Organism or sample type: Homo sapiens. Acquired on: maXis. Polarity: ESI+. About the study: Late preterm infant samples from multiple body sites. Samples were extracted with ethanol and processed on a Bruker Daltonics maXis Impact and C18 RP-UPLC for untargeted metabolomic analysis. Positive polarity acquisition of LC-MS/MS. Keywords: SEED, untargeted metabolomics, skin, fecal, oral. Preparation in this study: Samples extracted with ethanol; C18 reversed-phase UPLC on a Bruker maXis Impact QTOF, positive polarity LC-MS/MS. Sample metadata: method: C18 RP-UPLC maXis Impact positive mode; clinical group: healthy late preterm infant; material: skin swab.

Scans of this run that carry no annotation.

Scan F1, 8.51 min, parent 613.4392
317.171:4 / 610.367:4 / 611.334:3 / 611.417:31 / 611.915:24 / 613.438:100

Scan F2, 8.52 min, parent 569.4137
123.120:4 / 311.302:5 / 368.359:25 / 369.360:8 / 567.372:3 / 569.411:100

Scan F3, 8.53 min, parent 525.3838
211.094:5 / 313.280:4 / 523.372:23 / 525.386:100

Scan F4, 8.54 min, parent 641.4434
325.206:12 / 337.110:4 / 639.411:8 / 639.896:3 / 641.446:100

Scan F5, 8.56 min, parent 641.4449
109.106:2 / 117.093:2 / 283.266:2 / 325.204:6 / 326.207:2 / 337.111:6 / 638.432:2 / 639.377:2 / 641.446:100

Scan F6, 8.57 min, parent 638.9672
309.292:39 / 325.205:62 / 337.108:100 / 447.308:35 / 563.386:37 / 620.428:38 / 637.392:66 / 637.440:71

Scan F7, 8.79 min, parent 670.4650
115.076:1 / 331.216:1 / 506.342:1 / 563.385:1 / 667.412:4 / 667.531:2 / 668.415:1 / 668.482:2 / 668.524:1 / 670.464:100

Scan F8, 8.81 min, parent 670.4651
365.138:2 / 389.259:2 / 407.209:1 / 448.312:1 / 505.345:2 / 667.379:2 / 667.421:3 / 667.521:2 / 668.410:1 / 668.506:2 / 670.464:100

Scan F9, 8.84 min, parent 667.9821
117.092:48 / 157.105:48 / 186.126:53 / 389.258:53 / 665.448:100 / 665.505:92

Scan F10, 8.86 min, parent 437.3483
173.137:3 / 419.337:3 / 437.346:100

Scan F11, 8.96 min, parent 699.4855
117.093:3 / 175.133:2 / 337.112:4 / 389.253:2 / 459.331:2 / 540.470:2 / 697.426:3 / 697.474:4 / 697.978:2 / 699.485:100

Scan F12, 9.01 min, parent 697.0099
157.101:19 / 175.136:19 / 186.123:24 / 337.111:19 / 349.184:18 / 371.244:18 / 389.259:17 / 447.306:16 / 505.350:49 / 621.420:21 / 693.463:100 / 694.467:69 / 695.436:23 / 695.474:29

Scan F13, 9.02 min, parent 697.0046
117.092:25 / 175.136:19 / 186.128:24 / 337.106:28 / 384.333:47 / 389.257:19 / 401.353:16 / 437.208:16 / 447.300:21 / 505.334:21 / 506.360:21 / 621.430:26 / 693.461:100 / 694.459:58 / 695.422:15 / 695.468:35

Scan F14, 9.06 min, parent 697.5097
131.085:4 / 157.107:4 / 175.135:4 / 227.127:3 / 337.110:8 / 355.302:7 / 384.332:100 / 385.334:9 / 389.243:4 / 401.357:47 / 402.360:8 / 447.295:4 / 505.339:4 / 621.419:4 / 665.608:40 / 666.610:7 / 694.465:9 / 695.465:3

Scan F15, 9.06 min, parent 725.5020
117.092:9 / 157.108:7 / 337.108:5 / 365.139:5 / 389.244:5 / 467.317:5 / 723.392:5 / 723.549:18 / 723.608:100 / 725.500:68

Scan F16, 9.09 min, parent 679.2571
100.114:2 / 115.076:2 / 117.093:2 / 157.127:2 / 337.110:41 / 338.111:8 / 364.365:4 / 365.141:100 / 366.144:20 / 367.145:3 / 381.388:18 / 382.397:3 / 645.639:15 / 646.636:5 / 663.648:3 / 677.410:2 / 677.447:4

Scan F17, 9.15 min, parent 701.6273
108.088:9 / 117.092:15 / 157.125:6 / 175.136:6 / 355.306:8 / 365.137:11 / 367.303:6 / 384.331:100 / 385.335:36 / 401.356:38 / 402.360:13 / 417.348:8 / 665.604:37 / 666.611:19 / 681.607:8 / 698.478:57 / 698.978:46 / 699.484:64 / 699.984:50

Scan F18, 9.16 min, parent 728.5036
389.259:1 / 447.289:1 / 505.339:2 / 563.385:2 / 621.422:1 / 724.975:2 / 725.505:20 / 725.607:2 / 725.843:23 / 726.043:2 / 726.171:17 / 726.507:9 / 726.851:5 / 728.503:100

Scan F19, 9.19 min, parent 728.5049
59.053:1 / 117.090:1 / 157.123:1 / 175.139:1 / 233.176:1 / 337.108:1 / 389.258:1 / 447.300:2 / 505.341:1 / 563.384:2 / 724.975:1 / 725.502:14 / 725.839:14 / 726.175:9 / 726.511:6 / 726.576:1 / 726.850:1 / 728.503:100

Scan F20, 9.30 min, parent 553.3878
550.636:23 / 551.639:14 / 553.388:100

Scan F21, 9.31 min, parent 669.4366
365.137:6 / 646.436:7 / 646.934:8 / 667.406:24 / 667.483:5 / 669.436:100

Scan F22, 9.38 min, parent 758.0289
117.092:1 / 157.102:2 / 186.127:2 / 215.146:1 / 233.173:1 / 389.247:2 / 447.300:2 / 505.338:1 / 563.383:2 / 621.426:1 / 679.471:1 / 737.503:1 / 755.461:2 / 756.521:6 / 758.027:100

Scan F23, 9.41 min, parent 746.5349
99.082:17 / 115.076:26 / 117.094:56 / 157.106:25 / 157.124:19 / 175.134:70 / 186.128:25 / 233.177:32 / 244.166:14 / 291.218:15 / 313.204:32 / 331.214:26 / 389.255:70 / 390.260:14 / 445.279:14 / 447.300:100 / 448.296:25 / 505.340:68 / 506.345:24 / 561.367:14 / 563.384:72 / 564.387:16 / 619.410:20 / 621.426:58 / 679.467:41 / 680.454:14 / 737.509:44 / 744.847:18

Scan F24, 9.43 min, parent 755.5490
115.075:52 / 117.095:34 / 175.138:40 / 186.125:43 / 233.175:77 / 337.107:36 / 389.254:76 / 447.297:100 / 505.338:48 / 563.381:76 / 621.426:44 / 679.472:39

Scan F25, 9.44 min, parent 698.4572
117.089:5 / 227.129:6 / 384.329:11 / 397.222:5 / 401.358:7 / 511.408:4 / 675.461:5 / 675.965:5 / 698.456:100

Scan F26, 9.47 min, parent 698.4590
117.092:6 / 227.129:5 / 262.259:5 / 337.109:6 / 384.331:10 / 511.393:5 / 675.451:8 / 675.949:6 / 680.658:6 / 698.456:100

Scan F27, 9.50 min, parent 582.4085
558.007:5 / 579.357:16 / 580.361:8 / 582.409:100

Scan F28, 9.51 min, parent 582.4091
558.014:4 / 579.353:10 / 580.367:3 / 580.421:3 / 580.456:4 / 582.407:100

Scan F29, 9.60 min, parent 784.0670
115.075:50 / 117.092:78 / 175.135:58 / 215.148:41 / 244.167:45 / 331.222:46 / 337.107:59 / 387.245:34 / 389.255:62 / 445.290:52 / 447.295:63 / 505.338:83 / 506.342:61 / 563.382:84 / 621.420:100 / 679.462:70 / 725.495:63 / 725.827:57 / 726.185:38 / 737.524:54

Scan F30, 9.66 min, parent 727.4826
108.087:15 / 117.091:12 / 137.111:9 / 157.122:9 / 166.129:6 / 175.134:10 / 233.176:10 / 389.253:7 / 447.291:7 / 679.478:7 / 704.982:6 / 705.492:5 / 725.501:47 / 725.836:42 / 727.478:100

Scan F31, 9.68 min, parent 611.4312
115.115:3 / 205.199:3 / 405.363:3 / 423.366:11 / 424.363:6 / 425.362:3 / 609.371:3 / 611.429:100

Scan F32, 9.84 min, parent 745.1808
467.307:7 / 525.365:4 / 745.186:100

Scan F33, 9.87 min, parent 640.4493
411.365:5 / 640.449:100

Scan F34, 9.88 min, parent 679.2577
190.910:3 / 286.888:3 / 337.108:57 / 338.112:7 / 365.081:5 / 365.139:100 / 366.105:4 / 366.145:21 / 677.418:5

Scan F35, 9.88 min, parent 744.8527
174.070:4 / 351.227:3 / 409.270:5 / 505.330:4 / 737.503:4 / 744.848:100

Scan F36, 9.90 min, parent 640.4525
325.201:4 / 411.360:3 / 640.448:100

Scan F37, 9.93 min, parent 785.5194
337.107:7 / 763.020:5 / 785.521:100

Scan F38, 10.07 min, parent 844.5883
115.077:3 / 117.091:3 / 337.105:3 / 505.336:4 / 563.386:4 / 844.584:100

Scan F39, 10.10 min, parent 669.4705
286.890:3 / 667.408:20 / 669.470:100

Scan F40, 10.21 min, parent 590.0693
174.073:3 / 203.093:3 / 232.113:2 / 563.371:2 / 590.069:100

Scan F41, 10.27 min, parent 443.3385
179.071:7 / 441.330:7 / 443.337:100

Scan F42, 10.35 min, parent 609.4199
409.266:5 / 609.414:100

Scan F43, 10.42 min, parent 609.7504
117.091:3 / 155.079:2 / 174.073:2 / 175.072:2 / 186.129:1 / 203.094:3 / 247.053:2 / 249.067:1 / 261.132:1 / 313.199:2 / 365.146:2 / 387.227:1 / 389.254:2 / 447.295:3 / 496.326:1 / 505.337:3 / 563.379:2 / 609.750:100

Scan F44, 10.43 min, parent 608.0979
154.055:40 / 155.078:47 / 174.073:75 / 175.073:59 / 203.094:100 / 232.115:40 / 233.116:49 / 261.136:64 / 351.728:42 / 389.252:67 / 438.290:60 / 438.790:46 / 447.298:86 / 481.229:45 / 505.335:72 / 506.333:45 / 563.375:52 / 605.420:38

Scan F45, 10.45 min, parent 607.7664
117.095:39 / 155.079:37 / 174.073:60 / 175.068:35 / 203.093:100 / 204.093:28 / 249.064:33 / 262.138:28 / 365.149:41 / 371.250:27 / 389.253:28 / 447.301:66 / 496.328:29 / 505.341:51

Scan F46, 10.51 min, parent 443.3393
441.322:6 / 443.338:100

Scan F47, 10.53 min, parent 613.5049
175.131:2 / 447.294:1 / 609.756:3 / 610.087:11 / 610.420:6 / 610.757:3 / 611.082:2 / 611.893:2 / 613.506:100

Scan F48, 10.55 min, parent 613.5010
108.087:6 / 115.077:3 / 117.091:5 / 157.120:4 / 175.134:5 / 203.095:3 / 387.238:3 / 505.332:3 / 609.745:3 / 610.084:18 / 610.419:11 / 611.913:3 / 613.503:100

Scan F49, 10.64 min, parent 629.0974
99.082:1 / 117.091:1 / 155.078:1 / 174.075:2 / 175.134:2 / 203.095:1 / 204.090:1 / 232.116:1 / 247.046:1 / 249.072:2 / 268.874:1 / 290.158:2 / 313.195:1 / 331.207:1 / 351.231:1 / 380.252:1 / 387.239:1 / 389.249:2 / 409.270:1 / 447.293:3 / 448.298:1 / 467.318:1 / 481.237:1 / 505.335:3 / 525.354:1 / 563.378:2 / 621.427:2 / 629.098:100

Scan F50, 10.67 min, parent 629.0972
157.106:1 / 174.072:2 / 175.135:1 / 203.093:1 / 232.113:1 / 247.047:1 / 286.885:1 / 307.107:1 / 313.196:1 / 331.211:1 / 342.218:1 / 351.227:2 / 380.247:1 / 389.253:2 / 409.274:2 / 423.195:1 / 438.288:1 / 438.806:1 / 447.261:1 / 447.297:3 / 467.301:1 / 505.343:1 / 525.355:1 / 525.858:2 / 563.381:2 / 599.323:1 / 621.417:2 / 629.097:100

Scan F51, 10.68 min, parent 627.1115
115.075:2 / 155.077:3 / 174.073:6 / 175.132:4 / 203.094:5 / 232.117:6 / 313.195:2 / 371.236:2 / 380.247:5 / 389.254:7 / 409.267:5 / 438.284:5 / 447.296:5 / 467.319:6 / 467.806:3 / 478.003:3 / 479.992:3 / 505.338:6 / 540.010:2 / 542.012:9 / 560.019:6 / 563.377:4 / 621.421:6 / 623.039:15 / 623.920:2 / 624.038:100 / 624.386:5 / 625.041:14
